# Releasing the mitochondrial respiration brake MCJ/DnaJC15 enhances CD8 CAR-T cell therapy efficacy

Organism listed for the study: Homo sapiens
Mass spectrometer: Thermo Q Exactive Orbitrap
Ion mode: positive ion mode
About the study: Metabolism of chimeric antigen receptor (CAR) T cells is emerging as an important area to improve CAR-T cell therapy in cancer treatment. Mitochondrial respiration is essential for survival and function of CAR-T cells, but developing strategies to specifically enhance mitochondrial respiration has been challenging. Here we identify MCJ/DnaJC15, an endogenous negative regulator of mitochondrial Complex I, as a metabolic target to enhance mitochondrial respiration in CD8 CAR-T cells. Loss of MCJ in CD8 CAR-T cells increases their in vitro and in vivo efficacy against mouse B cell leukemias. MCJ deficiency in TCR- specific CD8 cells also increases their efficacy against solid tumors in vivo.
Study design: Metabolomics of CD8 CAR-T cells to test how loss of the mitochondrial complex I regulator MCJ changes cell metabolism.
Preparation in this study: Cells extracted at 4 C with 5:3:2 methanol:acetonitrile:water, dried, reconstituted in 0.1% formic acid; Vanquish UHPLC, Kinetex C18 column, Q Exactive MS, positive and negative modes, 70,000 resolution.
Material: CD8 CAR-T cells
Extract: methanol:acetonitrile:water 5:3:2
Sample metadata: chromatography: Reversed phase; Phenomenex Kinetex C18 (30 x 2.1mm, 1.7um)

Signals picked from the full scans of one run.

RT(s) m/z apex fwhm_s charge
9 418.798 3.6e5 1 -
9 438.804 3.4e5 1 -
9 451.121 3.3e5 2 -
9 360.788 3.3e5 2 -
9 98.919 3.1e5 2 -
9 425.010 3.1e5 3 -
9 179.090 2.8e5 2 -
9 230.938 2.8e5 1 -
9 372.813 2.5e5 1 -
9 260.845 2.5e5 1 -
9 317.115 2.4e5 2 -
9 359.000 2.3e5 2 -
9 328.832 1.5e5 1 -
9 261.088 1.2e8 3 1
9 203.053 2.9e7 2 1
9 104.107 1.4e7 2 1
9 206.894 4.3e6 2 -
9 191.040 3.8e6 2 1
9 262.078 3.7e6 3 -
9 219.027 3.5e6 2 1
9 208.891 2.7e6 2 -
9 296.066 1.9e6 2 -
9 302.829 1.4e6 2 -
9 392.795 1.4e6 1 -
9 302.114 1.4e6 2 1
9 264.852 1.4e6 2 -
9 140.068 1.3e6 1 -
9 180.904 1.3e6 3 -
9 266.849 1.3e6 2 -
9 390.798 1.2e6 1 -
9 205.068 1.2e6 2 -
9 96.922 8.8e5 2 -
9 460.783 8.6e5 2 -
9 304.826 8.3e5 2 -
9 244.079 7.4e5 3 -
9 225.034 7.1e5 2 -
9 468.971 6.9e5 2 -
9 334.837 6.9e5 1 -
9 450.754 6.8e5 1 -
9 522.156 6.7e5 1 1
9 332.840 6.7e5 2 -
9 458.786 6.7e5 1 -
9 394.792 6.3e5 1 -
9 526.930 6.0e5 1 -
9 518.741 5.8e5 1 -
9 324.808 5.2e5 2 -
9 524.933 4.8e5 1 -
9 224.865 4.4e5 2 -
9 452.751 4.2e5 1 -
9 584.889 4.1e5 2 -
9 357.002 4.1e5 2 -
9 520.738 4.0e5 1 -
9 278.051 3.9e5 2 -
9 104.992 3.8e5 2 -
9 322.811 3.6e5 1 -
9 268.847 3.6e5 1 -
9 164.029 3.6e5 2 -
9 413.266 3.5e5 3 -
9 448.757 3.4e5 1 -
9 408.790 3.0e5 1 -
9 388.023 2.8e5 1 -
9 362.785 2.7e5 2 -
9 140.082 2.3e5 2 -
10 341.029 5.4e6 3 1
10 382.767 7.1e5 2 -
10 214.006 5.4e5 2 -
10 482.969 5.0e5 3 -
10 384.764 4.8e5 1 -
10 601.109 4.7e5 2 -
10 440.725 4.6e5 1 -
10 380.770 4.5e5 1 -
10 271.965 4.5e5 2 -
10 414.961 3.7e5 2 -
10 160.035 2.7e5 2 -
10 661.064 2.5e5 2 -
10 416.958 2.4e5 2 -
10 296.821 2.1e5 2 -
10 274.791 1.7e5 1 -
10 277.062 1.4e7 2 1
10 175.119 7.7e6 2 1
10 398.987 3.1e6 2 1
10 256.821 2.6e6 2 -
10 458.942 2.0e6 2 1
10 254.824 1.9e6 2 -
10 456.945 1.8e6 2 -
10 521.168 1.7e6 3 -
10 169.058 1.7e6 2 -
10 198.862 1.6e6 2 -
10 196.865 1.5e6 2 -
10 258.818 1.3e6 2 -
10 516.901 1.2e6 2 -
10 574.860 1.0e6 2 -
10 298.154 8.9e5 1 -
10 514.904 8.8e5 2 -
10 432.694 8.3e5 2 -
10 430.696 7.8e5 2 -
10 256.069 7.5e5 1 -
10 515.160 7.2e5 2 -
10 572.863 6.5e5 2 -
10 320.036 6.4e5 2 -
10 518.898 6.3e5 2 -
10 540.927 5.8e5 3 -
10 576.857 5.6e5 2 -
10 114.066 5.6e5 2 -
10 454.723 5.2e5 2 -
10 312.782 5.2e5 2 -
10 200.859 5.2e5 2 -
10 490.652 5.1e5 1 -
10 632.819 4.8e5 2 -
10 370.741 4.8e5 2 -
10 514.678 4.7e5 2 -
10 428.699 4.5e5 1 -
10 488.655 4.5e5 1 -
10 140.903 4.4e5 2 -
10 365.105 4.3e5 2 -
10 542.925 4.1e5 3 -
10 634.816 4.1e5 2 -
10 377.995 3.8e5 2 -
10 598.887 3.6e5 2 -
10 750.734 3.5e5 1 -
10 659.068 3.4e5 2 -
10 379.002 3.3e5 2 -
10 574.634 3.3e5 1 -
10 656.845 3.2e5 2 -
10 260.815 3.2e5 1 -
10 272.795 2.8e5 2 -
10 692.774 2.7e5 1 -
10 435.953 2.6e5 1 -
10 512.682 2.5e5 1 -
10 474.917 2.5e5 2 -
10 414.735 2.4e5 1 -
10 472.694 2.4e5 1 -
10 158.092 2.4e5 3 -
10 151.048 2.4e5 3 -
10 354.780 2.4e5 1 -
10 630.821 2.3e5 1 -
10 636.812 2.3e5 1 -
10 714.803 2.2e5 1 -
10 717.026 2.2e5 1 -
10 774.760 2.2e5 1 -
10 472.920 2.2e5 1 -
10 379.991 2.1e5 1 -
10 152.032 2.1e5 2 -
10 356.777 2.0e5 2 -
10 578.855 1.9e5 1 -
10 484.966 1.8e5 3 -
10 437.950 1.8e5 1 -
10 477.204 2.2e7 2 1
10 164.930 1.6e7 3 -
10 499.186 1.1e7 2 1
10 240.096 9.7e6 2 -
10 222.889 2.5e6 3 -
10 737.285 2.5e6 2 1
10 280.847 1.7e6 2 -
10 460.987 1.7e6 2 1
10 383.116 1.4e6 2 -
10 282.844 1.2e6 2 -
10 340.803 1.2e6 2 -
10 338.806 1.1e6 2 -
10 398.761 1.1e6 2 -
10 372.738 9.6e5 2 -
10 396.764 9.0e5 2 -
10 518.946 8.8e5 2 -
10 456.720 8.7e5 2 -
10 224.886 8.0e5 3 -
10 314.779 8.0e5 2 -
10 374.735 8.0e5 2 -
10 138.906 6.0e5 2 -
10 400.758 5.9e5 2 -
10 520.942 5.6e5 2 -
10 156.077 5.5e5 2 -
10 458.717 5.2e5 2 -
10 316.776 5.0e5 2 -
10 658.842 4.6e5 2 -
10 413.217 4.3e5 2 -
10 377.005 4.2e5 2 -
10 516.676 4.2e5 1 -
10 376.732 4.1e5 1 -
10 434.691 4.1e5 1 -
10 572.637 3.9e5 1 -
10 162.113 3.8e5 2 -
10 258.866 3.8e5 2 -
10 600.883 3.7e5 2 -
10 342.800 3.7e5 2 -
10 352.165 3.4e5 2 -
10 716.801 3.4e5 2 -
10 192.024 3.1e5 3 -
10 552.877 3.0e5 1 -
10 576.904 2.9e5 2 -
10 578.901 2.8e5 2 -
10 480.746 2.7e5 2 -
10 636.860 2.6e5 1 -
10 144.102 2.6e5 2 -
10 460.762 2.4e5 1 -
10 322.033 2.4e5 2 -
10 660.840 2.3e5 1 -
10 482.743 2.3e5 1 -
10 238.863 2.1e5 2 -
10 520.895 2.1e5 1 -
10 424.784 1.9e5 1 -
10 120.065 1.8e5 3 -
10 260.862 1.8e5 1 -
10 634.862 1.7e5 1 -
10 166.934 1.4e5 3 -
11 130.050 4.6e6 3 1
11 116.070 4.3e6 3 1
11 342.847 9.7e5 2 -
11 132.077 9.6e5 2 -
11 364.829 4.2e5 3 -
11 400.806 4.1e5 2 -
11 402.803 2.5e5 1 -
11 310.999 2.4e5 2 -
11 602.928 2.4e5 2 -
11 422.788 2.3e5 3 -
11 439.995 2.1e5 1 -
11 419.003 2.0e5 2 -
11 721.068 1.8e5 2 -
11 403.028 5.2e6 2 1
11 147.076 4.3e6 3 1
11 284.889 1.8e6 2 -
11 382.036 7.8e5 2 -
11 663.109 6.3e5 2 -
11 306.871 4.8e5 2 -
11 320.865 3.8e5 2 -
11 544.969 3.3e5 1 -
11 124.937 3.3e5 3 -
11 580.946 3.3e5 2 -
11 344.844 3.3e5 2 -
11 462.806 2.6e5 1 -
11 102.055 2.2e5 4 -
11 266.878 2.1e5 2 -
11 88.076 1.4e5 32 -
11 239.106 2.0e8 3 1
11 258.110 1.2e7 2 1
11 218.114 6.8e6 3 1
11 142.948 5.5e6 3 -
11 262.907 3.7e6 1 -
11 456.212 2.6e6 2 1
11 382.866 2.6e6 1 -
11 522.987 1.8e6 2 -
11 354.169 1.8e6 2 1
11 184.073 1.1e6 3 -
11 501.005 1.0e6 1 -
11 244.896 9.9e5 1 -
11 642.946 8.8e5 1 -
11 404.848 8.4e5 2 -
11 381.047 7.8e5 1 -
11 323.011 6.4e5 2 -
11 201.087 6.4e5 3 -
11 502.824 5.8e5 1 -
11 385.175 5.4e5 2 -
11 131.118 3.1e5 8 -
11 641.127 3.0e5 1 -
11 619.145 2.0e5 1 -
11 480.843 1.9e5 1 -
11 221.096 1.9e5 3 -
11 184.060 1.9e5 3 -
11 501.994 1.7e5 1 -
11 715.303 1.6e5 1 -
11 350.984 1.4e5 2 -
12 284.164 1.5e6 2 1
12 148.060 9.3e5 3 -
12 412.984 6.6e5 2 -
12 255.101 6.0e5 2 -
12 198.097 5.0e5 3 -
12 240.925 4.5e5 2 -
12 467.217 3.8e5 1 -
12 312.195 3.1e5 2 -
12 180.087 2.6e5 2 -
12 532.942 2.5e5 1 -
12 360.883 2.1e5 1 -
12 359.065 2.0e5 1 -
12 145.049 1.6e5 2 -
12 113.107 1.6e5 17 -
12 265.111 1.3e6 2 -
12 229.118 7.0e5 2 -
12 293.025 4.3e5 2 -
12 144.048 3.8e5 3 -
12 272.862 3.5e5 3 -
12 392.821 3.4e5 2 -
12 122.071 3.3e5 2 -
12 391.002 3.0e5 2 -
12 237.091 3.0e5 2 -
12 120.966 2.8e5 2 -
12 313.889 2.0e5 3 -
12 338.902 1.5e5 2 -
12 98.984 2.4e6 3 -
12 370.839 5.9e5 3 -
12 140.011 1.9e5 10 -
12 347.156 1.7e5 2 -
13 118.086 4.1e6 2 1
13 293.098 9.8e5 6 1
13 146.118 5.0e5 2 -
13 268.891 4.7e5 5 -
13 418.193 3.0e5 2 -
13 389.884 2.7e5 6 -
13 430.862 1.7e5 3 -
13 367.959 1.6e5 1 -
13 192.032 1.4e5 2 -
13 102.128 2.9e7 1 1
13 308.091 8.9e6 1 1
13 123.055 6.6e6 1 1
13 168.066 3.1e6 1 -
13 150.055 3.0e6 1 1
13 664.116 2.9e6 1 1
13 133.032 2.6e6 1 -
13 348.070 1.8e6 1 -
13 204.123 1.4e6 1 -
13 158.118 1.2e6 1 -
13 183.076 1.2e6 2 -
13 348.857 1.0e6 3 -
13 104.053 9.6e5 1 -
13 200.103 8.6e5 1 -
13 330.073 7.6e5 2 -
13 332.562 7.1e5 1 -
13 169.036 4.8e5 1 -
13 277.176 4.4e5 1 -
13 151.058 4.4e5 1 -
13 112.050 4.4e5 1 -
13 349.054 3.9e5 1 -
13 262.128 3.5e5 1 -
13 542.068 3.2e5 1 -
13 179.048 3.0e5 1 -
13 280.139 2.6e5 1 -
13 371.036 2.1e5 1 -
13 445.826 2.0e5 2 -
13 122.060 1.9e5 1 -
13 189.087 1.9e5 1 -
13 305.134 1.8e5 1 -
13 155.082 1.8e5 1 -
13 233.059 1.8e5 1 -
13 357.160 1.7e5 1 -
13 446.834 1.6e5 2 -
13 332.885 1.6e5 6 -
13 219.097 1.6e5 2 -
13 416.872 1.5e5 3 -
13 137.046 1.0e7 1 1
13 150.058 5.8e6 1 1
13 613.159 1.9e6 1 1
13 202.180 1.2e6 1 -
13 307.083 1.1e6 1 2
13 250.880 2.8e5 6 -
13 229.155 2.6e5 1 -
13 635.141 2.1e5 1 -
14 130.050 1.2e7 1 1
14 84.044 6.5e5 1 -
14 121.040 6.2e5 1 -
14 266.113 5.8e5 1 -
14 260.124 5.8e5 1 -
14 204.134 3.7e5 1 -
14 153.041 2.9e5 1 -
14 148.043 2.3e5 2 -
14 213.123 1.7e5 1 -
14 125.071 1.6e5 2 -
14 263.160 1.5e5 1 -
14 171.076 1.4e5 1 -
14 182.081 2.0e7 1 1
14 165.055 7.7e6 1 1
14 136.076 5.1e6 1 1
14 147.044 1.2e6 1 -
14 123.044 1.2e6 1 -
14 119.049 8.9e5 1 -
14 204.063 5.9e5 1 -
14 431.954 4.7e5 1 -
14 333.977 3.3e5 1 -
14 290.123 2.8e5 1 -
14 271.977 1.6e5 1 -
14 91.054 1.5e5 1 -
14 86.096 4.3e6 1 1
14 198.087 2.4e6 1 -
14 297.057 1.5e6 2 1
14 138.066 2.3e5 1 -
15 269.088 6.9e5 1 -
15 152.057 5.8e5 1 -
15 276.144 5.3e5 2 -
15 294.154 3.8e5 2 -
15 194.118 2.3e5 4 -
15 132.102 2.8e7 1 1
15 86.096 9.8e6 1 1
15 381.975 5.9e5 1 1
15 283.998 5.1e5 1 -
15 154.084 1.9e5 1 -
15 263.024 1.7e5 2 -
15 217.082 1.6e5 2 -
15 403.957 1.4e5 1 -
15 218.139 8.1e5 2 -
15 146.081 1.5e5 25 -
16 160.076 4.5e5 1 -
16 151.097 2.9e5 2 -
16 173.078 1.7e5 2 -
16 291.907 1.1e6 10 1
16 193.930 9.6e5 17 -
16 122.096 4.6e5 2 -
16 211.941 3.8e5 18 -
16 271.074 2.0e5 2 -
16 223.064 1.7e5 22 -
17 231.904 1.6e5 11 -
17 279.159 2.0e6 23 -
17 332.933 5.6e5 8 1
17 229.907 5.0e5 11 -
